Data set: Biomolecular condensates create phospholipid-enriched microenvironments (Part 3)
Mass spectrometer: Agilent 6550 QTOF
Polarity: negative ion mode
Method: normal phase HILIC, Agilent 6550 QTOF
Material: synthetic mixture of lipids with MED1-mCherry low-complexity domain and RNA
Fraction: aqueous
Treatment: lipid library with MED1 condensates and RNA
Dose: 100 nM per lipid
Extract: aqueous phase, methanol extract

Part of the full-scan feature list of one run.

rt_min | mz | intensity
1.61 | 370.935 | 1.4e5
1.61 | 313.066 | 1.3e5
1.61 | 605.156 | 1.1e5
1.61 | 183.067 | 1.1e5
1.61 | 397.954 | 6.6e4
1.61 | 384.950 | 4.8e4
1.64 | 186.967 | 1.5e6
1.64 | 34.968 | 3.4e5
1.64 | 59.013 | 2.3e5
1.64 | 36.965 | 1.7e5
1.64 | 211.012 | 1.4e5
1.64 | 241.109 | 8.3e4
1.64 | 442.009 | 4.1e4
1.66 | 288.014 | 1.3e5
1.66 | 195.811 | 7.9e4
1.66 | 367.980 | 6.9e4
1.66 | 366.986 | 5.8e4
1.66 | 172.843 | 5.4e4
1.66 | 174.840 | 5.2e4
1.66 | 199.805 | 4.5e4
1.67 | 396.021 | 3.1e6
1.67 | 338.964 | 1.5e6
1.67 | 423.040 | 8.1e5
1.67 | 214.989 | 3.2e5
1.67 | 548.017 | 2.3e5
1.67 | 400.015 | 2.0e5
1.67 | 490.960 | 1.7e5
1.67 | 495.043 | 1.4e5
1.67 | 360.044 | 1.3e5
1.67 | 242.008 | 1.2e5
1.67 | 216.986 | 1.1e5
1.67 | 492.956 | 1.0e5
1.67 | 342.957 | 9.9e4
1.69 | 603.059 | 2.2e5
1.69 | 605.056 | 1.4e5
1.69 | 343.136 | 1.3e5
1.69 | 469.021 | 4.8e4
1.71 | 170.083 | 1.4e5
1.72 | 247.093 | 5.4e4
1.74 | 292.088 | 2.9e6
1.74 | 291.152 | 1.5e6
1.82 | 571.166 | 2.0e5
1.82 | 863.256 | 7.8e4
1.84 | 170.998 | 1.5e5
1.87 | 200.990 | 1.5e5
1.89 | 330.919 | 1.6e5
1.89 | 258.922 | 8.2e4
1.89 | 311.912 | 4.3e4
1.90 | 312.909 | 1.9e5
1.92 | 336.899 | 1.1e5
1.92 | 286.912 | 9.0e4
1.92 | 212.930 | 5.6e4
1.92 | 288.909 | 4.6e4
1.92 | 232.925 | 4.4e4
1.94 | 208.935 | 1.7e6
1.94 | 210.933 | 6.5e5
1.94 | 209.935 | 1.7e5
1.94 | 211.932 | 6.7e4
1.95 | 121.030 | 5.9e4
1.95 | 174.840 | 4.5e4
1.95 | 351.049 | 4.5e4
1.97 | 165.020 | 3.0e5
1.97 | 153.869 | 2.0e5
1.97 | 225.038 | 1.1e5
1.97 | 172.958 | 8.1e4
1.97 | 172.843 | 4.2e4
1.99 | 261.015 | 5.6e5
1.99 | 296.066 | 9.1e4
1.99 | 305.099 | 4.5e4
1.99 | 231.018 | 4.4e4
2.02 | 182.023 | 8.1e4
2.07 | 154.966 | 1.8e5
2.10 | 233.155 | 6.3e4
2.17 | 92.928 | 1.5e5
2.17 | 278.153 | 1.2e5
2.17 | 94.925 | 1.0e5
2.17 | 691.397 | 5.5e4
2.19 | 242.177 | 2.3e5
2.19 | 279.039 | 7.9e4
2.20 | 388.189 | 6.3e4
2.20 | 352.213 | 3.9e4
2.23 | 137.998 | 7.4e4
2.30 | 228.161 | 5.7e4
2.33 | 168.982 | 5.6e4
2.40 | 197.809 | 1.2e5
2.40 | 199.805 | 6.0e4
2.43 | 519.149 | 1.8e5
2.43 | 195.812 | 1.0e5
2.45 | 384.021 | 5.7e5
2.45 | 80.965 | 5.7e5
2.45 | 110.976 | 3.6e5
2.45 | 386.018 | 2.9e5
2.45 | 500.168 | 4.1e4
2.47 | 571.165 | 1.7e5
2.47 | 196.029 | 7.3e4
2.47 | 214.044 | 4.5e4
2.47 | 261.135 | 4.0e4
2.48 | 162.840 | 3.8e5
2.48 | 160.843 | 3.7e5
2.48 | 152.003 | 3.1e5
